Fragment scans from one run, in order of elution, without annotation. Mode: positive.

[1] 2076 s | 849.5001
  Peak m/z        int
=====================
  293.2307         13
  295.3430          7
  311.2142         19
  383.3947         11
  385.2939        100
  387.3774          7
  465.2615         17
  505.4324          5
  621.5604          9
  639.4601          7
  646.6883          5
  664.5535         20
  695.5967         12
  726.7865          5
  757.5840         12
  762.5939          8
  775.6442          9
  806.5597         15
  813.6482          5
  817.6267          5
  831.5308         75
  832.8898          6

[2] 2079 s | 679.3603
  Peak m/z        int
=====================
  184.2313         19
  199.0552         20
  288.1231         28
  339.1846         44
  377.2615         26
  432.4024         23
  446.1916         16
  474.2052         32
  478.5066         45
  483.5454         25
  504.5413         46
  520.8051         35
  541.5869         34
  594.2904         32
  597.5451         19
  607.4440         40
  619.6647         20
  627.3262         44
  631.6794         34
  649.6403         30
  660.7186        100
  661.4539         65

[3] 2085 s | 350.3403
  Peak m/z        int
=====================
   86.0998        100
  109.1047          6
  135.1534          5
  163.1461          4
  182.1440          5
  219.2052          7
  224.1526          6
  238.1715          9
  245.2439          6
  247.2310         14
  265.2518         22
  266.1822         13
  276.2034          8
  280.2560         11
  290.1661          4
  294.2583         11
  305.3231         12
  308.2833          5
  314.0398          4
  315.3697         28
  332.2398         14
  333.3765         48

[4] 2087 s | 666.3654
  Peak m/z        int
=====================
  215.1426          3
  223.0513          4
  271.2051          8
  279.1139          9
  335.1761         11
  433.1529          6
  453.1215          9
  509.1846         41
  565.2466         13
  621.3094        100

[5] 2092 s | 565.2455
  Peak m/z        int
=====================
  215.0396          4
  241.1670          3
  271.1740         11
  279.0664          7
  335.1288         20
  377.0641          3
  453.0941          7
  509.2244        100

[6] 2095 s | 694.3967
  Peak m/z        int
=====================
  152.9978          6
  183.9412          6
  213.0990         13
  248.2791         11
  340.2456          8
  353.0156         11
  396.2669          7
  440.1384         36
  443.2752          6
  446.6757          6
  506.5865         20
  549.4929          6
  575.1363          8
  621.3675         33
  634.3827         17
  635.3734         12
  638.3724        100
  650.5345          8
  658.3449          8
  676.5319         22
  677.4975          6
  682.0454          7

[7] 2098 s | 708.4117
  Peak m/z        int
=====================
  442.8656         33
  451.3385         98
  546.4102         92
  609.6346         91
  663.8333         43
  690.8508        100

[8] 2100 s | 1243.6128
  Peak m/z        int
=====================
  337.0669          3
  341.3366          2
  509.3643          5
  565.4666          5
  566.1107          3
  567.2534          3
  621.4013         46
  622.3183        100
  623.3293         45
  623.9329          5
  625.5516          3
 1073.5065          3

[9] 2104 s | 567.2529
  Peak m/z        int
=====================
  147.1160          5
  148.1199          5
  215.1422          4
  216.1475          4
  223.0515          8
  224.0541          9
  225.0564          4
  272.2079          2
  279.1132          3
  280.1175          7
  281.1197          3
  322.0341          4
  323.0296          3
  377.0902         10
  378.0936         28
  379.0960         27
  453.1066          4
  454.1386          3
  455.1269         12
  510.1874          5
  511.1898         23
  567.2529        100

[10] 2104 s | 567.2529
  Peak m/z        int
=====================
  273.2728          3
  281.0563          3
  335.1898          3
  336.2234          5
  337.2244          7
  377.2040          6
  378.1620         10
  379.1441          6
  454.1462          4
  455.1684          6
  509.2630          2
  510.2034         31
  511.1954        100

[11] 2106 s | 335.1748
  Peak m/z        int
=====================
  159.1264          2
  204.9977          7
  213.1304         13
  215.1301         10
  222.9614         27
  243.1160         43
  271.2280         44
  277.1848         13
  279.0440        100
  281.1459          9
  283.2361          4
  295.1613          2

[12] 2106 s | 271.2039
  Peak m/z        int
=====================
   93.0649          2
  131.0140          2
  156.8579          4
  159.0985         14
  186.9930          8
  215.1239        100

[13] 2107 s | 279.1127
  Peak m/z        int
=====================
  113.0834          6
  158.9114          4
  197.1990         26
  206.0068          6
  215.2412          8
  220.1067          3
  223.0297        100
  235.1686          4
  249.0835          3
  251.1010          8
  261.0676         15

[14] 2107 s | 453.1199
  Peak m/z        int
=====================
  222.9792         26
  240.9864          3
  279.0565          7
  397.0166        100

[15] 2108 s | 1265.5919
  Peak m/z        int
=====================
  643.2671         74
  644.2645        100
  645.2208         72
  646.9096          2

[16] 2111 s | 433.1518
  Peak m/z        int
=====================
  187.0705          5
  192.9460          3
  215.1191         10
  223.0121          4
  244.9868         14
  279.0978         24
  321.0654         23
  335.1672          3
  377.0625        100
  377.9514          5

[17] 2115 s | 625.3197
  Peak m/z        int
=====================
  147.1167          2
  148.1198          2
  149.1234          1
  190.1668          1
  244.9973          1
  247.0015          2
  248.0052          1
  297.1142          1
  298.1165          1
  323.0323          1
  324.0355          1
  378.0928          1
  379.0960          2
  380.0978          2
  381.1029          1
  434.1568          2
  435.1588          9
  436.1614         14
  437.1643         10
  569.2581          1
  625.3209        100

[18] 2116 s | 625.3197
  Peak m/z        int
=====================
  191.1935         15
  216.1551         11
  225.2074         12
  242.0287         10
  274.3355         21
  280.1047         11
  303.1222         16
  323.3611         11
  338.1610         11
  373.2337         13
  379.0435         20
  380.1924         15
  398.8445         19
  416.1173         10
  434.5028         22
  435.1929         41
  436.2246         99
  437.1036         80
  512.4741         35
  513.2695         11
  568.0855         24
  569.2925        100

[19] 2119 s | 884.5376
  Peak m/z        int
=====================
  543.2151         70
  624.9130         17
  645.6951         47
  652.2222         41
  681.7953         33
  739.5493         67
  753.4219         18
  797.5244        100
  842.0093         17
  866.6458         83

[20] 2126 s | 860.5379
  Peak m/z        int
=====================
  104.1069          3
  120.9660          2
  125.0003          2
  184.0729        100
  185.0764         14
  186.0769          5
  207.9975         15
  576.2288          3
  653.5448          2
  675.5281          3
  677.4693          5
  719.4852          3
  801.4559          3

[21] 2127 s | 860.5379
  Peak m/z        int
=====================
  379.2140         21
  431.4886         20
  439.8625         20
  501.2753         38
  510.7183         17
  523.1078         16
  526.3401         41
  555.3033         25
  576.4081         64
  598.2780         14
  632.2888         25
  653.3015         28
  682.1970         28
  719.4683         18
  723.1355         42
  773.4753         26
  801.4742         28
  803.6724         28
  804.5477        100
  816.3916         24
  817.3589         17
  843.6219         18

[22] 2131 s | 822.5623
  Peak m/z        int
=====================
  184.0534         53
  336.4189          6
  341.3671         18
  488.7979          7
  501.5768          7
  522.3134         14
  529.6064          6
  568.3923         11
  637.6317         12
  639.6625          6
  650.4907          8
  681.6595         38
  724.6785         25
  735.4723         21
  760.5854          9
  761.6029         13
  763.5505         65
  764.6398          6
  779.5266         37
  786.5980         22
  804.5496        100
  805.4305          6

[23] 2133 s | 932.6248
  Peak m/z        int
=====================
  466.1891         14
  539.2837         15
  549.1335         21
  553.4155         51
  572.3773         29
  621.3259         34
  624.5370         15
  632.0886         17
  648.2991         20
  672.5117         35
  698.6031         17
  724.4307         20
  771.6094         32
  791.6597         24
  845.5109         39
  846.7765         21
  847.4865         21
  874.5701         14
  897.6655         16
  901.3466         20
  902.5627         51
  914.5308        100

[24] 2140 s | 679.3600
  Peak m/z        int
=====================
  220.1665         10
  264.8078         14
  339.2393         11
  356.1988         23
  407.3587         10
  409.2833         13
  410.0060         17
  463.2157         12
  493.2003         16
  504.3961         12
  511.5679         10
  537.3912         25
  578.1968          9
  581.8667         13
  597.4810         14
  618.5129         10
  619.3583         24
  634.5135          9
  649.5525         12
  660.7581         50
  661.5480        100
  662.6495         37

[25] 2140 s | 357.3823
  Peak m/z        int
=====================
  115.0164         12
  128.8369          6
  132.9110         22
  177.1555         12
  217.2668         11
  222.1157          5
  227.1985          6
  245.1020        100
  255.0964          4
  259.1798          3
  269.8794         14
  272.1168         14
  285.2108         15
  286.8858          8
  294.1179          4
  297.1037          5
  298.1765          5
  312.1050         12
  322.2389          8
  329.1579          8
  339.2484         36
  340.3654         36

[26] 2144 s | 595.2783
  Peak m/z        int
=====================
  227.9510          5
  239.2365         25
  282.2336          4
  283.2920          5
  313.3316          6
  321.9838         24
  329.1624          8
  360.2389          4
  523.4131         24
  531.5010         11
  533.3556          4
  536.1968          4
  538.2861          9
  539.1299         63
  549.5323          9
  559.6925          4
  563.5448          4
  566.8661          4
  575.2866          4
  576.4578         24
  577.5564         42
  578.2998        100

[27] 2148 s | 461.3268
  Peak m/z        int
=====================
  205.9438          5
  208.0053          8
  322.2590         35
  323.2931          3
  360.1750          8
  378.2351         25
  443.3073         67
  444.2843        100
  445.2650         12
  461.3223         20

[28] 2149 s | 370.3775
  Peak m/z        int
=====================
  106.0286         11
  162.0990         12
  178.1671         10
  187.0045          6
  195.0845         11
  238.0678          7
  244.0432         11
  248.1810         15
  266.2533         13
  272.9655         15
  282.1236         27
  284.8511         22
  307.0806         16
  309.9310         35
  313.0824         15
  325.2923         92
  327.1058         10
  328.1397        100
  328.9479         35
  334.9657         11
  352.2782         82
  353.2183         45

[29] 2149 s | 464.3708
  Peak m/z        int
=====================
  127.0115          4
  142.0228          8
  165.0278          4
  171.1374          9
  181.0584         11
  182.0624          7
  184.1110          4
  208.0694         20
  209.0728         15
  210.0847          8
  211.0892          7
  222.0845          4
  322.3100         16
  323.3130         49
  332.3151          8
  363.2441         15
  380.2522         21
  381.2549        100
  409.3288          5
  419.3079          7
  446.3177         44
  447.3018         74

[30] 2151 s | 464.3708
  Peak m/z        int
=====================
  171.2119          3
  208.0894          3
  209.1229          4
  210.1182          4
  211.1176          3
  222.1132          2
  245.0951          2
  322.3807          8
  323.3791         23
  324.3487          4
  363.2657          6
  380.3108          7
  381.1907         16
  408.7009          2
  419.2952         92
  420.2011          3
  445.3283          4
  446.3356         81
  447.3114        100
  448.3254         10

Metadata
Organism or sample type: Mus musculus
Mass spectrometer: LTQ Orbitrap Velos
Sample: method: LC-MS/MS lipidomics, positive mode, C18 150 mm; extract: MPLEx chloroform/methanol, lipid phase; strain: C57BL/6J; time: 6 days; material: brain cortex; treatment: wild-type West Nile virus
Title: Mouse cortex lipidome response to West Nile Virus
